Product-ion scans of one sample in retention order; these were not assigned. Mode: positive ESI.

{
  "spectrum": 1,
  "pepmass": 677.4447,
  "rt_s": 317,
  "m_z": [136.9201,162.1085,166.9204,169.0357,237.0301,248.9207,251.0005,294.2744,294.9032,309.0406,339.2227,341.0693,367.2430,376.6522,379.1591,387.1107,417.3218,441.2851,459.1535,536.2946,538.5272,540.5984,590.0494,609.9238,619.5901,635.0068,674.3857,677.4471],
  "y": [72,66,63,58,66,58,69,63,63,88,58,124,69,58,66,80,61,88,72,58,110,77,85,61,83,110,61,999]
}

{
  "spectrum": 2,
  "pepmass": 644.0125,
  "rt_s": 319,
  "m_z": [191.0520,206.9337,223.1246,234.1492,245.0569,249.0168,298.1235,311.1031,341.0670,342.9966,359.0572,417.1969,483.3609,511.7904,528.4609,546.0481,551.2844,564.1085,571.1821,584.8002,588.3014,589.3152,597.0975,601.9305,607.0190,613.0048,641.2776,644.0045],
  "y": [70,73,73,90,67,67,93,82,70,119,90,70,67,79,70,76,102,82,67,70,67,73,70,82,87,76,79,999]
}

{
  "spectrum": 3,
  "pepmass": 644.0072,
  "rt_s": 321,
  "m_z": [103.0395,125.0812,126.1331,137.0959,137.1362,156.0239,168.0954,169.0236,197.9966,221.9474,230.0987,257.9805,267.1278,317.0501,323.1602,339.2642,352.1942,364.9895,404.1939,434.0901,437.1790,472.1616,492.7636,502.0948,511.9485,546.9044,585.4055,644.0102],
  "y": [55,51,53,63,43,49,43,47,65,47,45,55,63,45,43,51,43,61,67,51,45,49,47,45,43,45,61,999]
}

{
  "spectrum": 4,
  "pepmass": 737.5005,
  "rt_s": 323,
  "m_z": [99.0446,112.9966,142.1207,159.0935,184.0771,264.9946,311.0324,316.9437,319.0395,330.2010,344.8749,346.9843,420.9145,423.4860,424.8441,456.1552,463.3358,475.0086,510.7480,612.8467,645.8541,653.7172,664.7750,687.2418,693.9973,722.0033,732.5495,737.5010],
  "y": [26,25,24,29,31,28,26,29,31,24,24,26,34,30,24,25,39,26,24,34,35,29,28,26,25,29,25,999]
}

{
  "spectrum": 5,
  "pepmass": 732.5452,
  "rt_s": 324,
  "m_z": [117.0912,122.9823,152.0749,172.9433,244.1276,273.7757,281.0791,293.2106,364.0685,376.2436,398.1700,400.0232,431.1266,440.6740,505.3156,525.9869,528.9579,577.2210,606.0797,609.2860,611.0028,611.2268,616.2454,657.9023,691.1406,706.7907,716.5511,732.5405],
  "y": [444,176,176,194,222,176,259,204,194,194,296,287,213,240,204,240,213,204,194,222,213,222,333,185,185,333,185,999]
}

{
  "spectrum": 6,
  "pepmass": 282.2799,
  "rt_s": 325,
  "m_z": [83.0477,109.0973,121.0970,127.0500,133.0684,137.0987,177.1671,211.2055,216.9967,237.1513,238.2572,252.2760,253.2781,259.9653,262.0701,264.2646,265.2033,265.2513,265.2783,282.2811],
  "y": [91,64,64,94,118,61,85,91,82,70,112,191,73,88,91,140,85,79,61,999]
}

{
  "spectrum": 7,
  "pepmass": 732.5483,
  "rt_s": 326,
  "m_z": [117.0476,154.0061,155.1064,159.1447,184.0742,233.1655,234.1814,311.8010,321.0938,337.2018,367.0547,419.1887,421.0645,426.1159,433.0072,478.0260,525.2189,529.3085,572.1724,586.0048,621.5923,682.6484,686.2564,715.4856,720.8253,722.1602,730.9164,732.5477],
  "y": [128,122,140,165,171,128,158,177,177,128,158,171,128,165,177,171,171,201,128,146,140,152,244,183,158,146,183,999]
}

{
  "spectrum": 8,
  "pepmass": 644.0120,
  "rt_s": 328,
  "m_z": [86.0928,188.0898,215.1021,226.9347,240.9869,267.0417,298.2444,317.9669,331.9795,344.6941,362.3219,450.8684,455.2389,472.3570,476.8665,479.7513,503.9874,508.5249,513.1310,546.1013,552.1073,598.0840,601.1617,602.0190,602.1774,617.0806,622.0224,644.0122],
  "y": [98,73,67,104,64,107,73,67,86,76,79,76,67,70,67,73,64,98,107,64,95,104,67,73,73,64,73,999]
}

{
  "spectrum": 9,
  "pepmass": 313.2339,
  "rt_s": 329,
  "m_z": [91.0513,121.1015,127.0387,131.0903,140.9967,149.0602,165.9749,168.0448,175.0308,177.0875,177.1308,187.1507,215.0227,217.0647,247.1596,247.9437,248.9112,270.2825,273.0969,275.1717,275.1978,293.2048,295.2071,297.2388,300.1447,309.0868,311.2645,313.2346],
  "y": [76,76,103,70,73,461,82,64,85,79,97,64,73,76,64,73,91,76,79,85,76,270,82,70,70,79,67,999]
}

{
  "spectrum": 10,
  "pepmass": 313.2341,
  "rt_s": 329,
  "m_z": [79.0514,89.0209,97.0276,105.0332,111.0542,118.9944,119.0825,128.0981,133.1019,134.1034,149.0587,150.0633,245.0657,250.9431,253.9753,257.1855,266.9199,270.0748,275.2060,279.1553,279.2292,281.0305,283.9558,293.2142,294.2090,308.8975,309.0231,313.2371],
  "y": [48,74,52,71,57,69,109,71,57,71,526,131,50,78,62,59,50,55,48,81,117,57,59,162,55,55,55,999]
}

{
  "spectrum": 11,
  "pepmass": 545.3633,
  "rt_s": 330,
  "m_z": [130.0659,136.9189,162.1115,173.0636,207.9970,228.9322,229.9047,249.1433,314.2864,317.2438,327.9509,329.0913,340.9453,359.1641,403.1923,412.1029,419.4763,429.0153,433.5193,440.3379,447.1683,496.9980,497.3126,498.0339,515.9745,526.7010,541.3692,545.3672],
  "y": [94,61,179,64,88,55,64,79,79,79,61,67,55,85,85,73,64,76,94,73,85,64,55,70,67,76,58,999]
}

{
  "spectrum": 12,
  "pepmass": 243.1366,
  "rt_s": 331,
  "m_z": [114.0913,121.1001,133.0173,157.0347,189.1337,192.1067,194.0490,201.0032,214.8954,215.1896,216.9919,228.1174,229.1249,229.9939,235.1104,243.1347],
  "y": [84,61,67,67,80,74,77,61,67,61,77,84,64,141,84,999]
}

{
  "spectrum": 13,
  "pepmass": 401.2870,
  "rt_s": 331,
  "m_z": [115.9642,133.0602,144.0657,149.0644,171.0044,185.9415,197.0146,270.1942,289.9462,291.9427,306.2569,306.2779,311.8972,332.1985,337.9601,347.0789,356.8803,356.9950,366.9951,368.0003,378.0069,380.7602,383.2704,383.3091,383.3352,384.3026,390.0135,401.2867],
  "y": [73,67,76,76,80,80,76,89,76,70,102,140,76,76,80,83,76,108,124,89,146,102,95,86,70,169,92,999]
}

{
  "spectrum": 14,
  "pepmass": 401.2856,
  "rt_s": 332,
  "m_z": [85.0245,133.0595,146.0137,161.9960,173.0606,179.1219,181.0887,196.9492,224.1078,227.1733,248.9686,273.1823,275.1540,293.1610,311.1707,333.1186,338.0377,338.2720,348.2797,356.1839,375.0388,377.0056,378.2377,381.2734,384.3256,399.1786,399.3034,401.2874],
  "y": [75,93,77,64,70,66,57,68,75,70,77,52,54,52,50,57,59,59,64,59,64,52,57,73,82,93,136,999]
}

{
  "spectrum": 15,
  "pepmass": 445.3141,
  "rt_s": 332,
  "m_z": [118.9577,123.0320,154.0158,155.0678,159.0109,163.9135,170.9774,220.0200,226.1176,249.0408,249.0636,252.8977,263.2384,271.0911,273.0083,294.1752,306.0518,316.9947,374.9362,383.2000,409.1068,419.0831,421.1983,428.1397,437.1941,442.1996,443.2727,445.3153],
  "y": [64,55,119,55,64,84,100,71,145,67,58,100,84,96,74,106,58,84,84,96,58,74,90,84,93,55,58,999]
}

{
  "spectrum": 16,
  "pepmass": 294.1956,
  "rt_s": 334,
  "m_z": [84.0123,86.1060,109.1013,112.0278,119.0886,121.0329,123.1156,131.0003,149.0120,167.0174,173.0527,173.0908,183.0376,199.0788,202.0052,203.1127,205.1066,212.1165,223.0479,224.1317,229.8501,252.2680,257.1486,266.1345,275.1536,277.1898,294.1950],
  "y": [59,52,59,569,64,66,74,228,91,167,47,74,47,54,59,999,69,113,71,86,142,52,64,54,110,74,832]
}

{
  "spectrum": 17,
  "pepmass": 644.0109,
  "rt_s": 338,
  "m_z": [101.0593,162.1112,164.9663,175.0376,205.9641,229.0776,279.1011,279.2366,296.1703,323.3411,334.9794,342.0134,351.1606,415.9622,429.6744,433.6585,454.0192,471.3591,480.2450,517.9827,539.2897,566.1911,596.0067,601.0187,601.9828,605.0434,616.3129,644.0148],
  "y": [77,83,105,66,105,77,77,66,63,66,66,88,127,69,66,83,77,63,83,91,171,69,85,107,66,66,107,999]
}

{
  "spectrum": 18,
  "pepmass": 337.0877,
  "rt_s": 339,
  "m_z": [187.9901,192.8577,195.1313,219.1317,225.1071,248.9455,255.0472,255.7830,279.0124,285.3200,289.0652,293.1634,294.1591,296.2130,302.0574,303.1022,307.1902,313.2309,315.0911,321.2234,332.3647,335.1514,335.1820,335.2188],
  "y": [277,347,305,347,236,319,236,610,236,402,305,264,277,305,305,500,291,666,388,430,388,472,999,791]
}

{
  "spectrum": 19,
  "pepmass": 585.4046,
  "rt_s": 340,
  "m_z": [217.0056,293.1784,293.3218,311.1895,312.1942,317.2141,318.2146,325.8653,329.2000,330.2023,333.1956,347.0823,347.2097,348.2121,397.3418,487.1665,558.0178,583.3315,583.4261,585.3986],
  "y": [42,203,41,657,212,51,51,44,735,203,53,44,647,149,63,56,42,60,999,331]
}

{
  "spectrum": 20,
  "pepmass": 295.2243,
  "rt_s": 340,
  "m_z": [79.0543,83.0831,90.9740,95.0844,110.0989,120.0892,135.0606,139.1491,144.0987,151.1115,153.0868,153.1630,154.0154,163.1473,210.9227,219.2103,222.0985,238.2342,240.1004,253.9842,255.1819,255.2262,256.1405,275.1995,279.1641,288.1468,293.2044,295.2263],
  "y": [62,38,47,38,44,38,42,58,42,40,40,33,40,44,49,80,42,54,65,33,40,74,62,63,58,45,38,999]
}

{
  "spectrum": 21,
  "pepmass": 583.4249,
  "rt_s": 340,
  "m_z": [147.0830,164.9239,206.9378,208.0607,219.1307,246.8760,255.2076,259.0591,267.0546,293.1730,311.1886,313.2723,329.2021,330.2065,332.2099,347.2136,348.1824,352.2192,365.0645,365.2176,402.1930,422.8998,462.1712,473.0512,477.0473,501.1008,516.1368,583.4240],
  "y": [97,94,107,152,76,79,67,70,85,122,649,70,737,158,73,161,73,70,165,79,76,67,88,122,70,85,70,999]
}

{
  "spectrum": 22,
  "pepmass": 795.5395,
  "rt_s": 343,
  "m_z": [168.0008,177.0302,184.0724,321.1256,330.9228,337.1073,359.2578,366.8712,392.8454,503.2270,519.6017,535.9758,546.8172,594.8752,622.0546,661.4512,690.1659,703.2794,706.5533,722.6912,727.8484,728.9952,731.7053,752.9573,753.9105,789.5574,791.5936,795.5423],
  "y": [22,22,30,25,25,21,21,29,21,21,22,27,22,35,23,22,31,28,28,23,30,29,49,24,27,22,27,999]
}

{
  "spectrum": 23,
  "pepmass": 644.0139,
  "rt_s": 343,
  "m_z": [109.0301,112.9918,140.0665,154.9353,183.1479,194.8857,195.9555,198.8938,213.9634,236.9803,290.0179,335.2123,339.2947,354.1950,397.9638,507.5042,543.5792,553.0084,557.2788,558.2990,580.3149,586.5535,594.2973,598.3032,607.6802,616.3536,633.2015,644.0099],
  "y": [91,100,88,110,75,85,69,72,72,78,91,75,72,75,72,97,97,69,135,172,144,94,75,157,69,110,72,999]
}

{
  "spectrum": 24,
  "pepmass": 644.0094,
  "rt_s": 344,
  "m_z": [86.0960,177.9002,195.9582,213.0405,213.9687,222.8813,246.9934,281.0351,323.1414,337.1002,347.3040,414.1877,424.0379,438.4152,462.8240,493.2573,500.6986,522.3223,539.2725,557.2764,557.3447,561.0892,570.0388,585.3007,589.0858,598.3082,616.2950,644.0081],
  "y": [83,70,156,75,57,86,67,62,57,70,70,57,75,75,75,70,92,70,92,129,75,65,70,59,67,102,59,999]
}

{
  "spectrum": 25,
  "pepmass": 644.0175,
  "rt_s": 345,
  "m_z": [75.0454,136.9221,147.1151,155.0174,160.9278,160.9861,172.9433,190.9518,195.9603,213.9707,251.0523,260.9104,274.1058,339.2996,415.9855,429.1233,461.6905,475.1300,479.9641,506.1324,514.4473,539.2750,540.2802,557.2742,557.3103,558.2699,642.3798,644.0096],
  "y": [100,66,80,83,128,71,77,71,88,174,68,74,103,134,74,100,74,80,74,77,108,154,100,168,71,71,100,999]
}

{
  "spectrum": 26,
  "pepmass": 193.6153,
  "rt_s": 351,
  "m_z": [134.0179,135.0449,151.9358,151.9777,160.9265,164.0799,164.1001,175.0723],
  "y": [307,999,184,158,210,263,140,184]
}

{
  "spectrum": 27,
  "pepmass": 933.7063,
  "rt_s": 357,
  "m_z": [243.0905,261.1012,319.1940,337.2057,338.2090,343.2225,355.2162,356.2196,373.2268,635.4557,636.4592,637.4630],
  "y": [58,86,90,515,83,121,999,207,98,907,362,82]
}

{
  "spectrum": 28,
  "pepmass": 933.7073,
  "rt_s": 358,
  "m_z": [243.0902,261.1005,319.1962,337.2052,338.2104,343.2218,355.2159,356.2195,373.2269,635.4559,636.4600,637.4595],
  "y": [53,78,66,470,109,110,990,216,87,999,417,85]
}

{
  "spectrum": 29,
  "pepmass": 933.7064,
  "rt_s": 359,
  "m_z": [261.1021,319.1914,337.2052,338.2065,343.2194,355.2158,356.2197,373.2257,635.4551,636.4615,637.4589],
  "y": [62,60,381,94,89,808,175,82,999,354,93]
}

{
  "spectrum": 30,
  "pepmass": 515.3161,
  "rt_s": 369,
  "m_z": [86.0943,104.1064,136.9332,146.9829,148.0444,172.9563,192.9444,216.9813,275.1985,295.2974,295.8672,309.1335,313.2679,328.2747,331.2113,403.1828,415.2273,420.7301,421.7030,459.2481,459.8341,460.2525,460.9738,467.2140,504.4947,505.1712,513.3100,515.3180],
  "y": [139,843,65,158,58,73,65,69,73,65,67,56,239,69,79,58,56,85,58,999,62,319,58,69,67,67,67,793]
}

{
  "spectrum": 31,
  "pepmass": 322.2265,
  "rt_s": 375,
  "m_z": [85.1010,90.0194,95.0887,109.0991,112.0284,112.9859,113.0318,114.0312,121.0331,131.0015,149.0129,162.1295,167.0212,211.2068,217.1272,218.1292,219.1168,223.0499,241.0589,260.1374,275.1860,285.1632,285.2417,286.1803,298.7199,303.1871,320.2269,322.2280],
  "y": [51,37,61,59,516,34,32,35,159,191,207,31,99,87,582,94,49,169,98,28,29,39,126,40,31,379,87,999]
}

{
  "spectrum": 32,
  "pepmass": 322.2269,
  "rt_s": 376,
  "m_z": [85.0991,95.0837,97.0653,99.0190,112.0265,121.0328,131.0017,149.0117,167.0255,211.2029,217.1272,223.0487,285.1808,285.2445,286.2516,303.1841,304.1861,322.2290],
  "y": [32,83,28,49,266,153,98,197,53,58,686,174,83,68,32,253,40,999]
}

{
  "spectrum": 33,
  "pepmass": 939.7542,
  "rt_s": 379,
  "m_z": [321.2102,339.2210,340.2236,345.2384,357.2320,358.2357,375.2424,376.2465,639.4876,640.4905,641.4933],
  "y": [100,420,83,253,464,98,200,44,999,399,89]
}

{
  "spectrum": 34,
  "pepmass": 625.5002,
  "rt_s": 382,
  "m_z": [245.9365,323.2544,325.2361,540.0046,622.0283,623.0322],
  "y": [44,103,193,62,999,246]
}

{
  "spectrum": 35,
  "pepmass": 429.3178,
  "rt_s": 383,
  "m_z": [85.0292,97.0998,99.9889,135.1148,161.0206,168.1073,226.9523,267.1571,296.8752,303.1802,310.2715,333.9484,335.1819,335.2643,340.2242,343.9748,358.2338,369.1721,373.2191,388.2089,391.0426,403.2343,411.1929,412.2874,426.3655,427.2804,427.3711,429.3164],
  "y": [52,68,73,58,65,94,55,60,58,68,107,76,78,68,131,55,107,68,76,63,71,60,84,68,71,60,162,999]
}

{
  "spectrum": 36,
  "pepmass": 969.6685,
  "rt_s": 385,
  "m_z": [127.0435,135.1186,184.0743,240.0970,244.0735,262.9796,333.9995,354.2490,421.2079,439.0666,447.9774,465.1650,483.2057,509.2637,516.1812,620.2938,635.0016,645.1334,684.3233,730.3120,795.4186,802.9130,864.5676,903.5010,951.4474,962.6699,966.0845,969.6662],
  "y": [105,64,70,79,79,76,93,58,85,64,85,70,70,117,61,111,70,82,93,88,76,67,88,64,67,120,73,999]
}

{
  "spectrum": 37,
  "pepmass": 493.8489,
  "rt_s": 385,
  "m_z": [86.0971,104.1061,124.9992,184.0740,200.9015,258.1086,290.1635,308.9864,311.2611,323.0064,343.8694,352.1593,354.3120,372.0863,372.6563,437.1339,467.3377,473.3781,478.2377,478.3110,479.3319],
  "y": [115,222,64,999,41,61,56,54,44,49,51,46,52,46,49,41,64,41,47,64,41]
}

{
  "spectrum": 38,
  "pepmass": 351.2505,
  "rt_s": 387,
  "m_z": [85.1072,129.0511,137.1363,152.9773,184.0688,200.0409,202.9865,209.0763,237.2223,240.9875,253.1365,255.1761,256.1266,261.2133,263.1963,312.1937,313.3004,325.0580,333.1296,333.1836,333.3235,334.1729,348.7468,349.1375,349.1670,349.2727,349.3249,351.2531],
  "y": [51,46,48,41,92,37,58,46,48,39,56,46,37,34,58,46,39,34,39,67,56,41,51,41,39,49,72,999]
}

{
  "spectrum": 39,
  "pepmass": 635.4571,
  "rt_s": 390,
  "m_z": [321.2456,322.2457,337.1049,337.2102,338.1080,338.2149,343.2256,355.2154,356.2197,357.2238,373.2275,374.2284,375.2327,635.4578],
  "y": [41,64,544,167,95,119,75,915,165,45,777,130,83,999]
}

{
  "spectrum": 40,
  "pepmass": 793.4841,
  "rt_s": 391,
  "m_z": [106.0468,142.9517,161.0112,184.0709,184.0904,220.2157,230.9489,293.9754,298.3102,313.2794,329.1554,351.2498,428.2448,451.2517,463.1429,464.1629,465.7447,479.3040,482.2117,536.5055,542.3163,591.2104,652.1753,696.2029,743.3948,790.5871,790.6854,793.4853],
  "y": [65,71,68,124,102,102,65,93,68,87,130,77,77,80,87,80,84,71,87,99,71,68,77,90,74,84,68,999]
}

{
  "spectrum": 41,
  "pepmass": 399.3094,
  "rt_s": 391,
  "m_z": [85.0274,125.1350,158.9770,161.0274,164.9640,185.9516,204.9736,221.1002,239.2319,252.2705,257.2531,272.8849,296.3333,301.1102,311.1820,318.7235,333.9471,338.3052,339.1914,341.2643,342.2743,343.2254,356.2180,358.2353,374.2361,381.0170,397.2349,399.3112],
  "y": [260,43,91,49,39,52,56,72,50,47,50,41,43,41,89,62,41,45,43,99,41,68,111,52,52,45,56,999]
}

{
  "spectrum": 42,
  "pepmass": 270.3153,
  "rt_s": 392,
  "m_z": [88.9527,135.1168,137.1315,148.0974,185.0470,206.1147,210.8201,211.0944,213.1920,217.2020,231.1255,235.0736,255.1108,270.3129],
  "y": [103,84,90,55,58,84,77,74,93,71,58,74,77,999]
}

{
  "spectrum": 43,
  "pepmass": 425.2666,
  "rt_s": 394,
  "m_z": [84.0817,85.0241,96.9290,96.9959,121.0853,141.8492,157.1228,210.1161,210.9534,220.2176,237.9987,246.9868,279.1686,281.1361,292.8375,297.1744,351.2560,357.6790,361.3081,366.2737,367.2776,394.8307,400.0253,405.8293,422.7968,423.2397,423.3112,425.2640],
  "y": [26,48,24,27,20,22,22,21,25,30,27,22,19,22,27,19,37,23,19,24,27,30,20,23,29,19,31,999]
}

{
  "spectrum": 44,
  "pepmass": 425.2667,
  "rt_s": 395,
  "m_z": [85.0267,135.1005,137.1352,174.1325,180.9876,217.0436,218.9284,225.9288,230.9784,237.0507,249.1531,288.9234,312.1287,319.0019,331.2201,333.1504,338.2079,350.2454,351.3406,355.1880,358.2420,362.3076,365.1881,366.6533,381.2946,384.8821,423.3486,425.2640],
  "y": [76,31,44,35,31,30,28,25,34,24,35,54,39,25,28,32,25,44,34,42,38,30,52,27,31,34,62,999]
}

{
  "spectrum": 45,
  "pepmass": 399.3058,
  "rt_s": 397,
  "m_z": [85.0274,106.0735,131.0066,131.9695,134.0433,141.0221,145.0241,159.1211,191.1262,193.1016,198.9675,205.1074,209.1238,269.1106,282.2901,293.1415,308.9655,336.1674,338.2340,339.2492,344.3678,366.9393,367.2060,370.2470,373.3712,378.6563,386.9900,399.3080],
  "y": [53,22,27,17,24,17,21,22,19,16,16,16,18,16,15,19,21,18,16,20,22,18,22,36,25,22,28,999]
}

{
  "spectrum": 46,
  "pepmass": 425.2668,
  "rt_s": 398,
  "m_z": [84.0790,85.0297,90.9734,95.0848,125.1387,136.1204,144.0959,209.0486,247.1124,248.1429,260.1455,261.9338,264.9326,265.2545,275.1326,281.1756,319.9913,337.2035,355.1938,356.2484,363.0077,368.2601,374.2494,374.2751,374.7646,422.7595,423.6748,425.2664],
  "y": [10,22,7,8,10,5,7,8,6,16,10,7,10,6,7,6,7,9,6,6,10,6,6,11,21,8,9,999]
}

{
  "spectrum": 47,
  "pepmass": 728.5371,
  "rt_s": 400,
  "m_z": [243.1424,337.2039,374.2601,374.7648,375.2651,377.2675,378.2688,551.3996,551.8978,552.4032],
  "y": [61,40,241,100,47,999,158,58,40,46]
}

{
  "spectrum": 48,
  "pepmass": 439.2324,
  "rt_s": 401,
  "m_z": [105.0593,113.0450,134.0528,137.0280,181.0866,192.9440,239.1454,248.1388,257.1039,266.2868,266.7923,319.1897,335.1995,337.1661,337.2053,338.2073,341.2932,355.2101,364.2692,393.1220,393.2311,394.2283,395.2238,420.2848,421.3520,424.3472,437.4262,439.2328],
  "y": [82,85,85,79,101,66,76,95,69,246,76,107,76,104,999,145,66,233,69,139,315,101,72,98,161,72,72,195]
}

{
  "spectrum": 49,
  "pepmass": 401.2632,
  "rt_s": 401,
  "m_z": [144.1063,317.2098,367.9944,385.6625,399.2495,399.3079,401.2680],
  "y": [31,44,29,36,31,693,999]
}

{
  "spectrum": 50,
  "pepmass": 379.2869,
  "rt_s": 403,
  "m_z": [133.0867,157.1028,189.1660,191.0582,246.2242,269.2316,287.2393,288.2303,377.1609,377.2017,377.2689],
  "y": [46,60,49,46,56,125,278,47,48,57,999]
}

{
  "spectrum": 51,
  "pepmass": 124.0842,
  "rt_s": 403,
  "m_z": [83.0606,124.0862],
  "y": [144,999]
}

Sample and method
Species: Homo sapiens
Acquired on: impact
Time: day 0
Extract: ethanol-water (9:1)
Clinical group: healthy
Material: feces
Method: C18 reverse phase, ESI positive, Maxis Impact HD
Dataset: Malawi Legume Study
Repository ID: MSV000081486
